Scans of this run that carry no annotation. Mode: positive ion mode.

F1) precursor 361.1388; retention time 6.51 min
134.059:135 136.076:144 147.064:70 152.063:94 163.056:68 180.067:134 226.073:239 226.108:68 237.089:91 254.117:263 338.137:316 339.131:70 352.136:292 361.139:999

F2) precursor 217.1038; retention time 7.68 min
101.906:63 126.967:82 137.024:53 153.874:65 156.799:73 163.191:77 169.119:87 170.991:61 176.008:87 192.020:67 204.011:61 210.984:80 215.118:121 217.105:999

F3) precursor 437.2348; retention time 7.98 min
173.123:54 202.907:68 233.065:58 259.053:54 280.786:61 282.045:69 306.276:57 322.130:58 341.109:59 356.809:82 394.414:54 400.174:88 404.786:62 437.235:999

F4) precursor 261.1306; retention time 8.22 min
46.960:61 107.940:69 124.987:61 143.999:76 146.896:58 160.988:69 169.116:60 180.939:60 195.914:53 218.140:54 220.073:60 231.100:87 259.151:166 261.129:999

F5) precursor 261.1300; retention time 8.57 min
46.920:56 95.060:61 125.037:52 145.933:58 170.899:58 180.922:64 196.916:52 213.902:67 217.864:53 222.017:73 259.058:145 261.130:999

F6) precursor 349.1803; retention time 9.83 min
47.967:82 143.008:108 179.895:88 180.914:74 183.142:100 217.791:76 229.955:78 255.248:74 311.316:88 314.948:106 319.339:82 346.179:96 347.179:84 349.180:999

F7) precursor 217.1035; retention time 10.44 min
47.961:75 123.159:77 125.101:105 142.003:72 152.965:75 161.065:88 163.150:69 165.954:71 182.933:55 208.086:80 217.104:999

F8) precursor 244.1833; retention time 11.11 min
128.894:49 163.146:107 180.125:44 180.177:208 181.159:62 186.023:54 198.190:75 208.170:204 208.985:45 209.167:78 218.791:55 220.257:46 226.180:999 227.180:132

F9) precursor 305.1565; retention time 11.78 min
121.069:45 143.987:49 172.958:44 176.898:58 208.883:47 237.070:42 243.919:54 261.914:47 263.072:42 263.906:54 264.921:43 279.210:56 280.872:46 305.155:999

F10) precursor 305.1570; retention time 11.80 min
190.875:43 198.864:43 208.105:49 233.119:47 235.908:53 236.893:44 240.889:47 242.250:54 261.087:57 280.865:49 285.276:48 292.083:61 293.026:45 305.156:999

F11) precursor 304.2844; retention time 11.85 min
88.075:34 118.077:35 126.835:37 135.118:36 147.114:37 175.847:40 197.920:46 231.264:37 245.889:37 255.764:38 256.035:36 256.263:163 302.226:42 304.283:999

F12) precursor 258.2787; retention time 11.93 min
103.065:472 156.886:342 175.106:379 177.180:379 189.143:407 194.768:555 195.912:389 197.909:407 219.221:416 232.940:462 239.970:481 256.257:351 256.299:675 258.280:999

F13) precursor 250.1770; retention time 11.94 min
122.854:70 135.820:56 135.871:77 159.100:61 167.920:85 194.169:63 203.881:61 208.942:69 209.982:54 211.143:58 226.947:65 227.025:55 233.117:63 250.177:999

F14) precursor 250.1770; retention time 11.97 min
150.055:77 170.915:70 190.933:63 199.958:64 209.936:58 211.141:124 248.176:64 250.175:999

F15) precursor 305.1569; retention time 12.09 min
148.879:63 150.052:63 172.861:75 178.855:62 199.103:83 208.889:66 227.892:78 237.912:66 256.264:60 263.898:105 279.093:62 281.902:71 285.186:66 305.156:999

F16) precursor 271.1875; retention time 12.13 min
111.117:59 119.095:88 128.952:70 158.959:75 209.140:73 219.217:94 226.227:61 230.991:70 247.971:69 251.169:69 264.190:61 269.176:79 269.206:59 271.188:999

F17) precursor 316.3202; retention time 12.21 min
50.922:80 123.039:88 129.054:86 142.150:123 147.066:100 175.014:98 235.239:96 260.744:94 282.183:86 292.904:112 293.903:80 302.170:88 314.203:80 316.318:999

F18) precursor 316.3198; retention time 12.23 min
101.058:86 106.087:77 106.862:88 174.991:71 175.030:81 215.889:86 218.877:64 250.883:71 259.899:84 267.983:77 272.938:74 294.159:79 300.284:69 316.319:999

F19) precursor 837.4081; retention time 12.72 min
203.975:62 346.668:102 456.002:69 462.780:51 513.301:48 514.317:57 527.148:52 645.867:50 675.365:69 676.375:50 707.836:50 760.670:55 783.615:62 837.409:999

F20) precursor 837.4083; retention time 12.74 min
163.061:48 245.743:76 265.137:57 386.233:67 513.306:86 600.868:50 675.363:76 676.353:53 745.030:56 749.007:92 816.986:50 823.240:70 835.401:50 837.410:999

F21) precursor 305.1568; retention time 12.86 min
125.072:44 164.906:44 198.974:50 203.980:49 237.998:62 243.933:59 245.000:50 245.070:46 245.103:53 245.899:67 246.117:56 249.988:73 262.859:52 305.156:999

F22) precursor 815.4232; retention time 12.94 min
107.084:83 125.099:81 145.046:103 145.844:91 163.057:80 219.211:143 220.211:121 237.221:419 238.222:137 311.261:327 325.105:95 329.267:999 330.268:229 358.288:78

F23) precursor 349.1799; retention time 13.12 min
231.197:70 240.979:74 273.238:107 288.923:63 291.119:74 293.191:67 309.045:71 309.840:73 309.896:74 316.359:68 327.670:65 329.322:67 347.283:73 349.184:999

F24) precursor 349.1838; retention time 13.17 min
67.020:73 135.988:66 169.103:71 258.844:78 266.134:76 288.194:71 294.698:100 301.851:93 320.880:76 326.883:80 329.327:78 347.145:81 347.187:78 349.183:999

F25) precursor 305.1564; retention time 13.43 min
130.997:51 155.960:65 183.856:50 193.997:65 223.104:51 237.868:51 245.891:53 249.184:148 255.878:67 257.268:50 260.968:46 263.895:51 283.880:52 305.154:999

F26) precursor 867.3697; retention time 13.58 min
437.175:31 438.198:31 453.164:999 454.169:306 455.165:143 456.186:46

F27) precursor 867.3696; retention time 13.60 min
175.077:32 252.869:33 307.361:30 422.997:39 434.068:31 437.199:31 453.166:999 453.538:39 454.168:257 455.175:108 455.228:40 456.167:79 629.171:39 863.068:34

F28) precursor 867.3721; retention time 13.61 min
135.118:46 159.048:67 248.913:50 316.026:55 330.801:58 407.992:64 438.059:58 453.167:999 454.167:377 455.166:112 456.172:101 459.135:49 567.002:51 625.115:48

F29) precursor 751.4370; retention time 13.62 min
131.061:83 234.182:85 266.724:75 270.108:96 323.765:85 337.235:999 338.236:151 339.240:135 409.385:78 437.122:75 437.191:354 438.194:178 627.720:75 680.013:70

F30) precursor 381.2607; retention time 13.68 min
138.086:61 151.036:69 166.983:51 171.061:84 171.118:45 173.082:45 174.083:43 189.045:42 190.896:43 212.780:64 223.065:60 359.208:48 374.082:42 381.262:999

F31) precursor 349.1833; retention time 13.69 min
151.037:60 195.135:98 207.859:103 267.879:67 284.088:78 294.996:94 301.216:65 302.305:74 302.849:96 312.041:83 324.145:67 329.365:69 349.184:999

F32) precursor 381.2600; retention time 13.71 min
136.940:56 140.907:57 154.119:53 171.059:105 173.079:98 190.125:59 198.980:59 208.186:64 231.970:64 311.012:65 328.016:78 335.855:60 364.163:56 381.263:999

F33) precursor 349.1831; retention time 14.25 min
130.969:41 152.947:39 196.043:39 213.143:39 222.851:36 233.077:45 240.852:41 271.172:38 280.224:37 281.900:119 311.148:39 312.325:51 327.057:37 349.184:999

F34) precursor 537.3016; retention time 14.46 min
107.967:66 185.041:60 239.018:80 239.086:65 242.917:62 245.025:63 245.228:62 356.915:80 370.679:63 422.188:60 438.196:68 480.911:73 491.814:71 537.300:999

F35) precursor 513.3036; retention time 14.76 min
183.032:87 203.043:78 235.060:64 272.134:75 351.014:85 407.832:70 423.359:65 452.053:69 468.139:82 469.281:67 475.166:65 504.966:104 510.828:72 513.303:999

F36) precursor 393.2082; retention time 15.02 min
158.965:104 159.973:90 249.196:78 265.137:65 295.230:70 317.816:61 327.929:85 334.184:64 354.824:61 355.256:64 355.323:65 390.295:77 391.212:93 393.209:999

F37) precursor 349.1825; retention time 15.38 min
177.216:53 178.079:38 192.787:33 230.114:33 243.000:35 253.949:36 275.885:36 276.265:35 282.911:40 289.924:36 303.003:36 347.151:45 347.249:39 349.181:999

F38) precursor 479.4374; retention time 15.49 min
125.107:58 177.127:54 315.167:55 321.325:253 337.140:54 421.362:99 423.289:54 423.469:54 442.296:61 460.381:59 461.427:371 462.440:245 477.427:75 479.437:999

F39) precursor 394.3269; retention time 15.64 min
129.990:84 182.989:73 229.285:73 313.822:69 317.297:66 328.098:69 335.297:69 345.039:73 354.969:109 369.901:78 375.222:69 392.319:79 392.361:83 394.330:999

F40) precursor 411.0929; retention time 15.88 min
150.034:46 250.167:45 257.198:48 286.896:57 298.142:58 303.146:46 304.964:57 315.159:46 341.292:51 391.069:54 406.477:60 408.309:46 409.311:49 411.092:999

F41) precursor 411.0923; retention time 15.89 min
148.059:37 161.138:28 166.890:29 172.964:29 197.934:30 206.160:32 273.040:27 281.257:31 303.306:28 350.257:27 389.057:28 393.834:28 408.290:33 411.093:999

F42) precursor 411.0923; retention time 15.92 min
107.970:33 117.039:37 137.134:38 145.065:34 153.091:42 211.146:35 276.069:35 299.262:38 335.047:37 338.934:36 341.221:40 391.468:37 396.335:42 411.094:999

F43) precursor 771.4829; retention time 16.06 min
173.080:109 184.082:97 217.049:88 226.947:88 301.138:124 425.332:80 544.386:90 674.850:86 685.381:86 700.412:94 766.561:92 768.590:82 769.545:88 771.481:999

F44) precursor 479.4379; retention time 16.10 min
164.954:106 225.143:162 298.066:90 321.332:85 322.325:126 376.830:83 421.360:170 422.368:118 439.775:83 461.423:943 462.425:212 475.456:90 477.407:127 479.435:999

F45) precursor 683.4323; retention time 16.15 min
102.059:48 142.028:50 188.045:40 210.213:37 226.956:37 242.942:34 320.849:34 351.689:36 354.112:34 374.267:35 393.711:34 452.172:39 666.481:50 683.433:999

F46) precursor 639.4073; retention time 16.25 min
224.978:60 226.952:101 227.133:82 255.004:76 311.306:79 375.191:60 413.203:63 439.405:60 530.725:63 585.260:63 586.710:60 623.841:63 637.104:66 639.408:999

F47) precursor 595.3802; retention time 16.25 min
111.043:124 141.063:72 177.792:79 184.903:98 196.989:95 199.084:81 207.168:75 453.357:84 497.688:81 499.377:89 545.834:88 550.237:79 562.763:86 595.380:999

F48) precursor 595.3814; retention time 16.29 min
156.092:48 173.087:40 243.122:52 258.141:40 314.263:44 329.275:40 379.918:40 394.885:37 399.005:40 488.861:44 509.269:48 554.250:37 593.392:39 595.380:999

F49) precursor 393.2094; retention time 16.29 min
162.115:98 171.087:58 183.126:59 226.953:72 233.089:52 269.187:52 279.238:59 297.238:55 303.150:52 375.290:52 379.301:53 391.227:53 391.286:58 393.207:999

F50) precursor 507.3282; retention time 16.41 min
57.907:92 69.903:84 111.043:94 171.060:129 185.113:78 250.044:85 278.772:98 333.077:89 363.065:92 421.219:78 423.734:80 429.972:87 485.529:82 507.328:999

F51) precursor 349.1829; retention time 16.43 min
135.982:37 149.020:37 150.084:63 180.100:70 185.022:35 194.113:127 195.116:35 210.111:45 234.148:35 289.322:45 292.322:38 305.062:43 347.131:37 349.181:999

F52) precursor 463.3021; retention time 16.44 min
97.092:67 127.045:61 156.076:76 171.058:96 172.062:73 173.079:76 377.701:73 382.875:62 393.999:95 397.003:76 415.731:64 421.840:66 461.392:69 463.300:999

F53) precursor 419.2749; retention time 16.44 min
122.940:84 136.121:76 137.108:98 142.055:77 155.086:83 179.116:76 194.111:83 205.121:69 235.062:76 281.918:95 321.145:84 349.170:119 400.871:76 419.275:999

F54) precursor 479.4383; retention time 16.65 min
83.028:40 125.105:74 135.010:40 165.180:37 225.141:48 226.149:58 321.339:75 412.937:37 421.360:82 422.363:39 461.425:266 462.430:136 463.430:54 479.439:999

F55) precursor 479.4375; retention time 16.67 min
125.109:137 183.097:46 225.145:57 226.145:55 321.318:47 414.784:43 421.363:96 422.368:74 423.375:68 461.429:302 461.527:45 462.435:107 463.434:101 479.439:999

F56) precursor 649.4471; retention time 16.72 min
210.123:94 294.941:77 297.249:73 371.168:114 385.289:82 430.910:79 464.373:73 558.719:81 558.926:77 566.096:152 613.376:116 644.378:82 647.104:75 649.447:999

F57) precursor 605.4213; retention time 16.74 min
136.914:74 155.104:82 221.096:84 324.890:75 327.226:72 330.862:68 336.950:79 386.106:70 426.797:67 455.287:70 491.151:85 500.939:85 575.382:68 605.422:999

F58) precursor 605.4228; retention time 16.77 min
165.118:51 173.077:47 197.022:53 248.872:49 295.951:51 334.962:51 401.944:54 477.386:71 546.084:49 550.073:55 569.088:47 598.629:67 603.523:48 605.422:999

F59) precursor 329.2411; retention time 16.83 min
113.997:112 114.945:106 124.124:127 133.085:117 137.131:101 157.124:117 208.252:125 248.882:108 265.244:127 285.280:138 286.285:263 287.296:138 296.136:101 329.244:999

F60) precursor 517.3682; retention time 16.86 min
133.087:44 133.975:40 242.924:37 306.228:40 318.195:46 329.242:37 358.752:39 376.326:38 439.351:39 447.297:39 478.831:41 502.437:38 515.351:56 517.369:999

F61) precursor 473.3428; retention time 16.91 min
160.972:51 204.940:44 220.124:60 239.148:43 281.162:59 291.171:49 319.309:49 340.986:51 391.209:48 397.890:46 432.840:56 470.334:55 471.431:60 473.344:999

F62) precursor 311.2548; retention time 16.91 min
191.955:65 213.054:56 213.990:65 219.139:53 221.150:80 293.737:71 309.130:51 309.206:999 311.255:420

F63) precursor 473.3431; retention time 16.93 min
135.081:35 246.982:25 301.009:26 309.191:25 329.202:24 337.127:26 389.021:28 391.001:31 394.240:30 426.230:32 445.274:25 459.326:31 471.320:40 473.344:999

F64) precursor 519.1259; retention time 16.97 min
116.001:46 136.105:44 173.019:299 174.024:79 177.800:44 178.911:42 187.035:999 188.035:77 205.044:86 337.069:177 354.025:45 355.077:156 482.282:71 517.372:119

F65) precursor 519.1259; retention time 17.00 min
89.913:99 173.018:469 175.022:81 176.875:86 187.036:999 188.042:217 191.970:83 205.043:83 338.066:184 355.067:158 390.010:120 405.230:103 516.243:90 516.474:90

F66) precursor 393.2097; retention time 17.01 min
157.085:72 171.123:54 172.103:59 187.164:60 198.127:60 297.246:66 312.937:72 331.002:53 333.175:62 341.715:63 345.234:53 379.307:62 391.177:65 393.207:999

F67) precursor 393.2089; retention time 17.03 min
125.106:72 139.148:82 157.081:99 157.098:72 208.169:70 233.102:73 245.153:82 257.815:85 260.182:80 316.263:89 373.344:75 388.857:73 391.192:79 393.211:999

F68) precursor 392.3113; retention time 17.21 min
120.995:287 149.964:215 152.067:226 158.992:243 220.162:331 221.170:243 250.181:221 264.194:260 276.194:221 277.200:254 297.291:237 332.279:232 379.223:221 392.314:999

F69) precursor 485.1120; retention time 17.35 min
151.078:37 163.117:34 227.136:37 236.860:38 311.335:32 357.773:34 380.923:37 385.145:34 442.297:37 449.311:32 482.275:34 482.311:41 482.453:54 485.114:999

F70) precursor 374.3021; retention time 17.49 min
111.006:76 115.056:67 133.090:60 176.212:61 188.018:79 196.001:56 218.144:59 305.159:109 333.118:71 355.113:70 370.760:59 371.154:64 372.379:61 374.304:999

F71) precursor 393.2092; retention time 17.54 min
111.069:75 167.035:73 196.127:75 234.142:73 292.292:73 295.061:77 323.198:75 333.002:95 345.210:97 355.266:75 390.280:131 391.221:84 391.271:77 393.212:999

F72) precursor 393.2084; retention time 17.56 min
113.130:45 135.144:71 145.096:66 149.020:104 150.025:60 210.999:52 296.184:48 327.277:58 329.106:48 375.289:47 375.325:58 390.295:63 391.216:48 393.211:999

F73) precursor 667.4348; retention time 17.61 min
350.952:75 397.224:67 413.229:77 437.245:82 437.840:67 504.972:82 599.444:999 600.456:404 612.817:69 621.425:108 622.482:71 634.898:85 663.461:75 665.411:102

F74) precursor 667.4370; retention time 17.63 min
221.087:47 257.176:65 576.108:48 599.451:999 600.456:258 601.435:69 601.622:46 602.456:46 614.348:49 618.350:51 621.438:184 622.426:55 664.468:53 665.922:49

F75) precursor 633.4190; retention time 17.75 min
90.978:77 158.964:157 226.951:149 253.025:75 265.964:78 277.221:77 430.905:78 521.300:109 545.393:65 557.508:74 600.853:75 612.407:72 630.379:79 633.417:999

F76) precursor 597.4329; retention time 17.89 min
129.987:61 173.071:65 199.106:64 200.953:67 208.183:77 226.218:65 284.887:75 310.310:80 325.077:65 346.786:58 435.376:76 593.600:62 595.384:65 597.434:999

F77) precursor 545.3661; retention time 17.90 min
121.111:83 151.144:64 177.090:69 190.004:64 219.118:65 239.086:67 270.969:65 320.849:83 325.217:75 468.074:75 474.091:64 495.860:74 543.357:119 545.363:999

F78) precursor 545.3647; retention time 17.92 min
164.949:72 217.104:88 257.121:69 266.882:78 270.978:83 333.179:66 339.156:64 433.376:82 438.825:69 463.100:75 511.808:67 511.893:70 517.316:66 545.365:999

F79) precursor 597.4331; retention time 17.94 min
185.042:10 204.176:6 226.939:5 297.081:5 347.282:6 418.893:5 435.379:24 436.384:8 437.394:7 530.559:6 537.001:6 588.561:7 594.520:6 597.432:999

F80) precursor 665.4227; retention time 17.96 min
161.107:39 294.358:38 316.164:42 362.919:53 586.315:42 597.437:999 598.438:418 599.442:104 601.609:48 619.408:124 620.392:57 621.413:51 661.503:42 665.421:39

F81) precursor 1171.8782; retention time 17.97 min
106.909:33 482.890:31 592.335:32 595.590:32 597.435:999 598.433:457 599.441:158 600.467:34

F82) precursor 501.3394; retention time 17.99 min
158.970:62 175.130:59 187.028:62 207.045:52 226.947:115 294.939:57 328.409:53 362.931:57 395.230:66 404.347:69 405.280:57 425.097:69 499.371:129 501.336:999

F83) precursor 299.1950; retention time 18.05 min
135.170:82 142.867:70 162.821:101 184.881:85 191.176:70 196.173:79 229.151:116 257.775:74 261.254:67 283.177:84 284.167:72 297.166:67 297.234:126 299.192:999

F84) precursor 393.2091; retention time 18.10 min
149.020:69 168.042:80 197.075:74 226.943:72 247.151:72 251.181:94 267.240:101 281.191:85 284.209:61 317.152:61 317.290:61 360.378:86 391.283:75 393.209:999

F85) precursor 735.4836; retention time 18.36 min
127.110:47 163.150:51 173.134:48 226.948:80 301.146:57 303.036:48 337.125:46 342.416:50 384.958:48 462.185:48 474.383:106 581.400:46 665.527:50 735.486:999

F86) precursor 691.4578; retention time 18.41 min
127.971:79 226.949:81 266.980:86 289.163:81 398.854:79 405.099:81 407.225:81 419.934:97 533.482:83 540.263:81 555.117:90 673.948:90 675.644:81 691.458:999

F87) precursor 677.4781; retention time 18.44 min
185.891:68 217.109:67 320.984:68 366.372:70 376.317:73 388.864:67 470.413:77 474.918:68 502.373:91 556.110:68 653.239:80 658.651:76 675.741:65 677.478:999

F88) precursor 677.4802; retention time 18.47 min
155.180:96 210.217:100 362.923:92 371.172:174 469.352:96 473.105:92 535.424:102 541.988:100 575.047:98 607.194:116 631.608:92 657.629:104 675.661:153 677.480:999

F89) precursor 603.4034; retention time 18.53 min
129.988:71 135.086:68 165.037:65 173.076:166 175.083:64 184.893:71 265.962:65 362.917:103 436.079:68 557.407:79 599.371:71 600.858:74 601.376:75 603.407:999

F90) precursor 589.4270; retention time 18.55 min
108.898:50 173.078:65 177.106:44 235.133:50 372.164:44 389.850:45 406.851:50 418.019:48 520.168:45 525.297:52 548.324:54 587.412:49 587.543:55 589.425:999

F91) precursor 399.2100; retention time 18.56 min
97.100:68 130.988:76 146.063:75 153.902:68 158.163:76 194.996:78 197.976:82 329.246:105 338.338:107 356.178:70 357.145:95 357.174:83 397.326:85 399.207:999

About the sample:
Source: Peltigera hymenina (lichen)
MS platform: maXis
Sample: material: lichen surface scrape; method: UHPLC C18, Maxis Q-TOF, positive ESI; extract: 50:50 acetonitrile/water
Title: Peltigera sp Lichen Average Surface Scrape
